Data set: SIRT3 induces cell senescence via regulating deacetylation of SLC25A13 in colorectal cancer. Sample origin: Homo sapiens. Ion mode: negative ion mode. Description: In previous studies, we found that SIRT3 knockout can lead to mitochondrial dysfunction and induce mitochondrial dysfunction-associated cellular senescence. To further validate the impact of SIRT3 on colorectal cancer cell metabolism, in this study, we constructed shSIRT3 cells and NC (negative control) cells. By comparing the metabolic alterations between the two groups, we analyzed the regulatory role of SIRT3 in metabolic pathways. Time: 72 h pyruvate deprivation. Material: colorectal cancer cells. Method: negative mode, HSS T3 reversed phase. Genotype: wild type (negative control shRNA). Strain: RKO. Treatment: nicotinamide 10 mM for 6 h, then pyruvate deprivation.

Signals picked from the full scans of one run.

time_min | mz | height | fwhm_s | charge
10.74 | 570.340 | 1.9e5 | 13 | -
10.75 | 152.033 | 6.5e5 | 6 | -
10.75 | 973.622 | 6.2e5 | 24 | 1
10.75 | 256.191 | 5.5e5 | 5 | -
10.75 | 584.355 | 4.2e5 | 18 | -
10.75 | 135.083 | 3.2e5 | 25 | -
10.75 | 579.338 | 2.6e5 | 24 | -
10.75 | 366.203 | 2.5e5 | 4 | -
10.75 | 820.514 | 2.0e5 | 11 | -
10.75 | 351.216 | 1.8e5 | 16 | -
10.77 | 886.549 | 5.5e5 | 68 | -
10.77 | 884.534 | 5.3e5 | 78 | -
10.77 | 91.028 | 3.1e5 | 12 | -
10.77 | 469.255 | 2.8e5 | 77 | -
10.77 | 578.283 | 2.8e5 | 17 | -
10.77 | 353.232 | 2.8e5 | 19 | -
10.77 | 572.318 | 2.8e5 | 28 | -
10.77 | 409.234 | 2.4e5 | 23 | -
10.77 | 177.076 | 1.7e5 | 17 | -
10.77 | 539.931 | 1.7e5 | 12 | -
10.79 | 612.258 | 9.9e5 | 23 | 1
10.79 | 445.185 | 6.5e5 | 5 | -
10.79 | 149.059 | 3.6e5 | 11 | -
10.79 | 591.347 | 3.1e5 | 71 | -
10.79 | 481.161 | 2.3e5 | 10 | -
10.79 | 582.338 | 2.0e5 | 19 | -
10.79 | 494.324 | 1.7e5 | 16 | -
10.80 | 101.022 | 1.4e6 | 82 | -
10.80 | 540.384 | 3.4e5 | 27 | -
10.80 | 592.299 | 3.1e5 | 35 | -
10.80 | 676.302 | 2.4e5 | 27 | -
10.80 | 255.231 | 2.4e5 | 34 | -
10.82 | 91.002 | 8.1e5 | 14 | -
10.82 | 241.071 | 4.9e5 | 51 | -
10.82 | 507.326 | 1.7e5 | 15 | -
10.84 | 253.143 | 9.1e5 | 6 | -
10.84 | 194.923 | 3.8e5 | 126 | -
10.85 | 569.271 | 6.2e5 | 48 | -
10.85 | 858.518 | 3.0e5 | 64 | -
10.85 | 218.102 | 1.6e5 | 8 | -
